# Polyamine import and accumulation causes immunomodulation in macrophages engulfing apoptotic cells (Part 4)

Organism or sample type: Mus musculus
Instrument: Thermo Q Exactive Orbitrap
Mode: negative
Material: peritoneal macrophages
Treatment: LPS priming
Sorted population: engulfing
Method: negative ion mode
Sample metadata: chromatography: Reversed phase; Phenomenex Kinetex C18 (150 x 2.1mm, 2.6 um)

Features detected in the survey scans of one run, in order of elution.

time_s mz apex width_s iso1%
225 844.607 9.3e4 3 45
225 554.346 8.0e4 3 34
225 134.046 6.0e4 3 -
225 208.934 5.6e4 2 -
225 788.545 5.2e4 4 52
225 104.952 5.0e4 2 -
225 540.330 3.4e4 3 -
225 365.218 2.6e4 1 -
226 187.097 1.7e5 1 -
226 144.922 1.4e5 2 -
226 284.990 1.4e5 1 -
226 239.969 1.3e5 2 -
226 100.932 1.2e5 1 -
226 159.938 1.2e5 2 -
226 79.029 1.1e5 18 -
226 144.040 1.0e5 5 -
226 194.988 9.5e4 1 -
226 122.071 9.3e4 2 -
226 139.896 7.3e4 1 -
226 241.968 6.4e4 1 -
226 148.905 5.8e4 1 -
226 180.972 4.3e4 2 -
226 156.943 4.2e4 4 -
226 154.941 3.2e4 1 -
226 171.957 1.8e5 2 -
226 156.990 1.7e5 1 -
226 227.793 1.7e5 1 -
226 218.827 1.6e5 1 -
226 103.955 1.4e5 2 -
226 188.971 1.4e5 2 -
226 146.907 1.3e5 1 -
226 105.953 1.2e5 2 -
226 89.939 1.1e5 2 -
226 220.959 1.0e5 1 -
226 149.993 9.8e4 2 -
226 173.955 8.8e4 2 -
226 187.009 7.9e4 1 -
226 192.958 6.5e4 2 -
226 138.859 5.7e4 2 -
226 343.994 4.8e4 2 -
226 110.998 4.6e4 3 -
226 142.974 4.4e4 2 -
226 153.991 2.9e4 3 -
227 173.828 1.9e5 2 -
227 130.930 1.9e5 2 -
227 206.959 1.4e5 2 -
227 119.923 1.2e5 1 -
227 115.932 7.0e4 3 -
227 242.175 6.9e4 1 -
227 164.862 5.6e4 2 -
227 208.957 5.3e4 2 -
227 210.930 4.2e4 3 -
227 112.936 3.7e4 2 -
227 178.962 3.2e4 1 -
227 142.980 2.5e4 2 -
227 145.086 2.0e4 3 -
227 278.870 2.0e5 1 -
227 174.953 1.6e5 2 -
227 149.904 1.1e5 2 -
227 277.874 1.1e5 2 -
227 180.939 1.1e5 2 -
227 356.847 7.2e4 2 -
227 124.965 6.0e4 2 -
227 318.884 5.7e4 2 -
227 151.902 5.1e4 2 -
227 98.954 4.4e4 2 -
227 382.550 4.1e4 2 -
227 238.891 3.9e4 7 -
227 279.870 3.6e4 1 -
227 346.055 3.4e4 3 -
227 144.974 2.6e4 2 -
227 232.924 2.5e4 2 -
227 178.944 1.3e5 8 -
227 292.899 1.2e5 3 -
227 240.907 8.6e4 4 -
227 164.888 8.4e4 2 -
227 103.002 6.5e4 14 -
227 354.851 5.0e4 13 -
227 161.888 5.0e4 2 -
227 196.884 4.1e4 2 -
227 166.890 3.8e4 2 -
227 294.895 3.7e4 2 -
227 144.975 2.0e4 5 -
227 316.889 2.0e4 6 -
227 132.029 1.9e4 6 -
228 236.915 1.3e5 5 -
228 290.903 1.0e5 4 -
228 204.903 6.2e4 3 -
228 197.900 4.8e4 16 -
228 201.903 4.7e4 3 -
228 198.904 4.1e4 4 -
228 163.888 3.4e4 2 -
228 239.911 3.4e4 5 -
228 179.943 2.0e4 5 -
228 237.915 1.9e4 5 -
228 88.986 1.1e5 8 -
228 240.870 8.7e4 5 -
228 174.991 7.7e4 4 -
228 171.138 5.5e4 5 -
228 234.872 5.4e4 5 -
228 206.905 3.3e4 3 -
228 242.872 3.2e4 5 -
228 426.022 2.8e4 13 -
228 203.904 2.7e4 3 -
228 200.903 2.7e4 3 -
228 173.948 2.2e4 2 -
228 580.361 1.7e4 3 -
228 168.077 1.6e4 3 -
228 158.892 1.8e5 6 -
228 238.870 7.0e4 4 -
228 237.871 5.5e4 5 -
228 132.981 4.7e4 5 -
228 236.870 3.6e4 4 -
228 239.871 3.0e4 7 -
228 134.058 2.0e4 5 -
229 299.098 1.2e5 14 -
229 196.894 8.5e4 15 -
229 240.076 2.0e4 9 -
229 142.995 1.3e4 2 -
230 328.923 3.1e4 3 -
230 182.988 3.0e4 5 -
230 154.927 3.0e4 12 -
230 93.020 2.0e4 3 -
230 108.027 1.7e4 3 -
230 151.014 1.5e4 2 -
230 296.937 1.4e4 3 -
230 255.232 4.8e4 19 -
230 338.988 1.9e4 8 -
230 299.044 1.7e4 5 -
230 352.856 4.1e4 12 -
230 74.960 3.2e4 11 -
230 298.864 2.7e4 6 -
230 232.978 2.5e4 31 -
230 181.008 2.3e4 6 -
230 199.169 2.0e4 2 -
230 138.909 1.9e4 6 -
230 127.075 1.4e4 4 -
231 66.016 7.0e4 18 -
231 135.970 1.1e4 3 -
231 138.889 5.0e4 13 -
231 174.933 2.3e4 7 -
231 93.000 1.7e4 24 -
231 160.070 1.4e4 4 -
231 683.266 1.3e4 3 -
232 100.984 1.0e5 10 -
232 98.965 4.9e4 12 -
232 106.036 3.8e4 7 -
232 287.880 1.9e4 5 -
232 222.124 1.4e4 2 -
232 272.883 7.9e4 15 -
232 178.972 4.2e4 9 -
232 130.991 4.1e4 15 -
232 218.898 3.2e4 8 -
232 152.885 2.2e4 5 -
232 143.914 2.1e4 11 -
232 171.830 2.0e4 11 -
232 178.914 2.0e4 5 -
232 198.917 1.4e4 3 -
232 150.888 6.4e4 7 -
232 258.881 2.8e4 9 -
232 505.988 2.3e4 14 -
232 336.868 2.0e4 11 -
232 337.796 1.6e4 7 -
233 174.985 1.5e4 7 -
233 93.019 1.1e5 1 -
233 119.060 9.9e4 21 -
233 146.023 4.2e4 22 -
233 93.044 4.0e4 22 -
233 171.076 3.1e4 26 -
233 158.071 2.8e4 18 -
233 372.862 1.9e4 4 -
233 77.013 1.8e4 22 -
233 66.010 1.5e4 9 -
233 109.035 1.3e4 2 -
233 180.077 3.0e4 22 -
233 131.060 1.9e4 11 -
233 210.078 1.8e4 16 -
233 133.922 1.7e4 3 -
233 119.047 1.5e4 3 -
234 118.898 3.8e4 9 -
234 207.105 2.8e4 19 -
234 194.945 2.6e4 11 -
234 175.951 2.3e4 10 -
234 151.069 1.9e4 14 -
234 116.009 1.9e4 20 -
234 218.851 1.6e4 3 -
234 274.352 1.4e4 4 -
234 105.018 5.7e4 27 -
234 134.888 4.2e4 9 -
234 190.061 2.3e4 20 -
234 153.028 1.6e4 7 -
234 88.011 1.4e4 3 -
235 161.099 3.4e4 16 -
235 93.021 2.3e4 11 -
235 158.035 1.9e4 18 -
235 96.983 1.6e4 11 -
235 110.071 9.8e4 28 -
235 178.061 7.8e4 30 -
235 256.902 7.0e4 12 -
235 162.077 6.0e4 3 -
235 193.072 4.8e4 20 -
235 159.030 3.5e4 9 -
235 176.057 2.6e4 14 -
235 199.073 2.5e4 4 -
235 203.056 2.5e4 7 -
235 149.034 2.4e4 29 -
235 203.093 2.4e4 11 -
235 191.093 2.3e4 18 -
235 187.073 2.1e4 4 -
235 111.038 2.1e4 21 -
235 129.044 2.1e4 21 -
235 178.072 2.0e4 3 -
235 218.067 1.9e4 4 -
235 229.084 1.9e4 3 -
235 118.950 1.8e4 6 -
235 247.896 1.8e4 6 -
235 151.014 1.6e4 3 -
235 122.054 1.5e4 3 -
235 131.035 2.0e5 19 -
235 93.027 8.0e4 25 -
235 285.083 6.2e4 14 -
235 192.077 4.4e4 24 -
235 136.897 3.4e4 3 -
235 146.054 3.0e4 18 -
235 152.082 2.6e4 23 -
235 204.088 2.6e4 7 -
235 216.088 2.6e4 18 -
235 201.077 2.5e4 18 -
235 214.073 2.5e4 12 -
235 147.055 2.4e4 22 -
235 212.093 2.3e4 12 -
235 137.082 2.2e4 3 -
235 102.029 2.0e4 26 -
235 149.054 2.0e4 23 -
235 167.045 2.0e4 20 -
235 219.088 2.0e4 11 -
235 228.088 1.9e4 8 -
235 683.266 1.4e4 5 -
236 94.003 1.6e5 2 -
236 112.014 1.5e5 2 -
236 66.008 1.3e5 4 -
236 93.019 1.2e5 1 -
236 135.030 7.7e4 8 -
236 126.029 7.3e4 5 -
236 84.019 7.0e4 4 -
236 117.044 6.6e4 24 -
236 137.009 6.1e4 3 -
236 127.025 5.8e4 2 -
236 111.030 5.8e4 2 -
236 68.024 5.0e4 2 -
236 151.025 4.6e4 3 -
236 190.072 4.6e4 13 -
236 109.014 4.0e4 5 -
236 121.014 3.9e4 2 -
236 117.019 3.9e4 3 -
236 136.014 3.8e4 5 -
236 155.020 3.7e4 1 -
236 165.040 3.5e4 10 -
236 184.062 3.3e4 15 -
236 106.047 3.3e4 18 -
236 118.014 3.2e4 1 -
236 188.093 3.1e4 6 -
236 118.003 3.0e4 4 -
236 174.066 3.0e4 61 -
236 146.046 2.9e4 7 -
236 109.998 2.9e4 4 -
236 139.061 2.8e4 15 -
236 149.082 2.7e4 10 -
236 162.030 2.7e4 22 -
236 176.045 2.5e4 23 -
236 154.025 2.5e4 3 -
236 164.056 2.4e4 6 -
236 150.041 2.3e4 3 -
236 125.045 2.3e4 3 -
236 167.056 2.0e4 17 -
236 142.024 2.0e4 1 -
236 163.025 1.9e4 2 -
236 171.040 1.9e4 22 -
236 109.050 1.7e4 4 -
236 114.029 1.7e4 3 -
236 141.054 1.3e4 3 -
236 125.899 5.6e4 2 -
236 156.000 3.9e4 29 -
236 185.082 3.2e4 17 -
236 177.040 2.6e4 6 -
236 201.088 2.4e4 5 -
236 153.029 2.2e4 7 -
236 153.040 2.2e4 12 -
236 176.082 1.9e4 19 -
236 155.035 1.7e4 11 -
236 221.121 1.7e5 21 12
236 115.029 7.0e4 108 -
236 115.989 5.3e4 26 -
236 135.038 2.5e4 23 -
236 117.986 2.1e4 18 -
236 158.870 1.6e4 5 -
237 151.060 8.5e4 25 -
237 196.909 1.7e4 16 -
237 136.990 1.6e4 13 -
237 140.001 3.4e4 24 -
237 124.003 3.2e4 30 -
237 144.029 1.9e4 4 -
237 153.029 1.8e4 4 -
237 372.861 1.7e4 3 -
237 171.047 1.4e4 6 -
237 356.848 1.4e4 2 -
237 164.888 1.3e4 2 -
237 158.955 1.2e4 4 -
238 125.899 5.8e4 3 -
238 208.934 2.0e4 20 -
238 100.990 1.5e4 17 -
238 241.074 1.4e4 3 -
238 117.002 1.4e5 25 -
238 295.831 5.1e4 14 -
238 96.976 4.7e4 30 -
238 137.071 3.3e4 25 -
238 96.044 3.0e4 22 -
238 191.019 2.6e4 20 -
238 389.309 2.5e4 9 -
238 292.836 2.3e4 14 -
238 200.057 1.8e4 14 -
238 110.036 1.6e4 16 -
238 133.013 1.4e4 4 -
238 136.897 3.4e4 8 -
238 338.988 1.9e4 8 -
238 96.027 1.9e4 24 -
238 92.013 1.7e4 12 -
238 122.974 1.2e4 3 -
239 84.950 1.5e4 11 -
239 125.899 3.3e4 6 -
239 156.029 1.5e4 7 -
239 70.011 1.4e4 3 -
239 108.044 4.6e4 22 -
239 134.899 2.9e4 4 -
239 296.828 2.2e4 14 -
240 294.831 1.9e5 14 -
240 166.061 5.7e4 26 -
240 152.885 1.1e4 3 -
240 153.029 2.1e4 3 -
240 218.851 2.0e4 12 -
240 119.047 1.7e4 14 -
241 214.858 4.3e4 10 -
241 141.065 3.3e4 28 -
241 151.014 1.4e4 4 -
241 118.003 1.3e4 9 -
241 228.088 1.2e4 4 -
241 134.023 1.5e4 5 -
241 217.072 1.1e4 3 -
242 217.853 7.7e4 17 -
242 204.088 1.5e4 5 -
242 181.072 1.3e4 2 -
242 170.045 1.2e4 6 -
242 159.938 1.2e4 3 -
242 115.021 1.0e4 7 -
242 200.858 1.6e4 11 -
243 108.008 2.0e4 17 -
243 163.050 1.6e4 7 -
243 235.100 1.0e4 3 -
243 192.910 7.4e4 22 -
243 157.061 6.3e4 29 -
243 116.923 6.3e4 25 -
243 94.028 5.7e4 26 -
243 106.047 3.0e4 10 -
243 153.029 2.6e4 4 -
243 182.056 2.4e4 18 -
243 137.054 2.3e4 25 -
243 108.027 2.1e4 21 -
243 337.796 1.8e4 14 -
243 168.077 1.8e4 20 -
243 122.974 1.4e4 22 -
243 104.010 1.1e4 3 -
244 121.039 1.8e5 28 -
244 151.050 7.5e4 30 -
244 116.924 5.4e4 18 -
244 340.795 2.5e4 15 -
244 161.912 2.3e4 15 -
244 338.795 1.8e4 14 -
244 339.795 1.6e4 9 -
244 142.982 1.3e4 24 -
244 172.050 1.3e4 5 -
244 158.949 1.3e4 3 -
244 158.955 1.3e4 3 -
244 139.069 1.2e4 4 -
244 160.953 1.2e4 7 -
244 174.946 9.6e4 27 -
244 111.055 8.5e4 30 -
244 135.055 8.5e4 25 -
244 133.039 8.3e4 27 -
244 154.061 5.3e4 25 -
244 98.043 5.1e4 30 -
244 124.058 4.1e4 26 -
244 334.797 1.6e4 9 -
244 94.982 1.2e4 4 -
244 117.028 1.2e4 4 -
244 132.038 1.2e4 3 -
244 130.956 1.7e4 16 -
244 70.011 1.1e4 3 -
245 98.034 7.1e4 24 -
245 144.922 3.6e4 15 -
245 190.964 3.5e4 15 -
